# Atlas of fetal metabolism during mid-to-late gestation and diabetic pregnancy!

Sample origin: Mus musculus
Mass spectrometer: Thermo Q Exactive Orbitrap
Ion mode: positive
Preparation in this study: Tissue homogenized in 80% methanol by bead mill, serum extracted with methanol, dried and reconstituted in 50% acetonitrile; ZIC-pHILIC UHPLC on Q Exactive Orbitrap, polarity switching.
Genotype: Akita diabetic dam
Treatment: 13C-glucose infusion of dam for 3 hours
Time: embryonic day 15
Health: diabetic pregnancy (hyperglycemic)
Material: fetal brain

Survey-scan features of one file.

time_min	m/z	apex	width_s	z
22.96	193.1584	1.4e4	24	-
22.96	336.1797	1.4e4	23	-
22.96	336.3251	1.4e4	20	-
22.96	242.2108	1.3e4	20	-
22.96	269.1849	1.3e4	13	-
22.96	91.0547	1.2e4	20	-
22.96	201.1592	1.2e4	27	-
22.96	236.1638	1.1e4	17	-
22.96	223.1688	1.1e4	17	-
22.96	179.1064	1.1e4	27	-
22.96	208.1692	1.1e4	13	-
22.96	254.2110	1.0e4	13	-
22.96	327.0772	1.0e4	13	-
22.96	168.1380	1.0e4	157	-
22.96	147.0802	9.9e3	20	-
22.96	270.2785	9.6e3	16	-
22.96	253.1904	9.6e3	13	-
22.96	135.0802	9.5e3	37	-
22.96	163.0751	9.5e3	24	-
22.96	264.1952	8.8e3	13	-
22.96	299.3047	7.5e3	105	-
22.96	171.1202	7.3e3	164	-
23.02	249.1956	1.4e5	20	1
23.02	338.3408	1.4e5	20	1
23.02	256.2629	1.0e5	16	1
23.02	210.1851	6.0e4	24	-
23.02	236.0731	5.4e4	27	-
23.02	188.9574	5.0e4	24	-
23.02	190.9570	4.5e4	24	-
23.02	151.0864	3.3e4	24	-
23.02	180.1016	2.6e4	27	-
23.02	225.1955	2.6e4	24	-
23.02	396.9151	2.0e4	73	-
23.02	222.1846	1.9e4	20	-
23.02	219.0469	1.8e4	20	-
23.02	261.1590	1.8e4	27	-
23.02	198.1851	1.7e4	24	-
23.02	284.2939	1.6e4	24	-
23.02	355.3673	1.6e4	16	-
23.02	156.1381	1.5e4	30	-
23.02	226.1219	1.4e4	17	-
23.02	433.3555	1.4e4	20	-
23.02	230.1171	1.4e4	27	-
23.02	154.1224	1.2e4	27	-
23.02	119.0856	1.0e4	37	-
23.02	178.1223	9.2e3	20	-
23.02	263.2112	8.8e3	13	-
23.02	166.1224	8.2e3	27	-
23.08	169.1333	5.5e4	30	-
23.08	181.1332	2.3e4	20	-
23.08	250.9872	2.2e4	17	-
23.08	236.2005	2.1e4	17	-
23.08	165.1020	1.5e4	27	-
23.08	162.0910	1.5e4	17	-
23.08	245.2007	1.2e4	14	-
23.08	179.1175	8.4e3	31	-
23.08	125.1073	8.2e3	17	-
23.13	220.1327	1.1e5	20	1
23.13	202.1224	8.7e4	17	1
23.13	308.0901	1.9e4	77	-
23.13	181.1696	1.8e4	14	-
23.13	195.1853	1.7e4	14	-
23.13	147.0762	1.6e4	121	-
23.13	139.1227	1.0e4	21	-
23.19	246.2421	2.1e5	18	1
23.19	158.0962	2.5e4	24	-
23.19	226.1587	1.7e4	18	-
23.19	144.0805	1.4e4	21	-
23.19	195.1128	8.1e3	28	-
23.19	285.2891	6.1e3	18	-
23.25	218.2109	7.3e4	18	1
23.25	122.0600	6.0e4	25	-
23.25	164.9703	8.8e3	119	-
23.25	219.1487	8.2e3	65	-
23.25	198.1275	6.4e3	14	-
23.25	234.0905	6.0e3	79	-
23.25	144.0427	4.4e3	18	-
23.31	184.1693	1.8e4	35	-
23.31	138.0660	1.6e4	49	-
23.31	198.0551	7.8e3	18	-
23.37	147.0550	5.4e3	21	-
23.37	85.0513	4.3e3	65	-
23.43	136.1119	7.3e3	43	-
23.49	171.1063	4.0e3	40	-
23.55	391.9593	2.0e4	189	-
23.55	132.0766	1.8e4	121	-
23.55	196.0125	1.4e4	126	-
23.55	200.9677	1.4e4	176	-
23.55	181.9967	1.1e4	115	-
23.55	295.9718	8.3e3	197	-
23.55	298.3459	7.2e3	43	-
23.55	642.6012	7.0e3	36	-
23.55	151.0322	6.7e3	22	-
23.55	495.9331	6.6e3	116	-
23.55	217.0815	6.0e3	219	-
23.55	198.0078	5.9e3	108	-
23.55	390.9627	5.5e3	111	-
23.55	103.0869	4.8e3	29	-
23.55	287.2208	4.7e3	166	-
23.55	513.9434	4.6e3	101	-
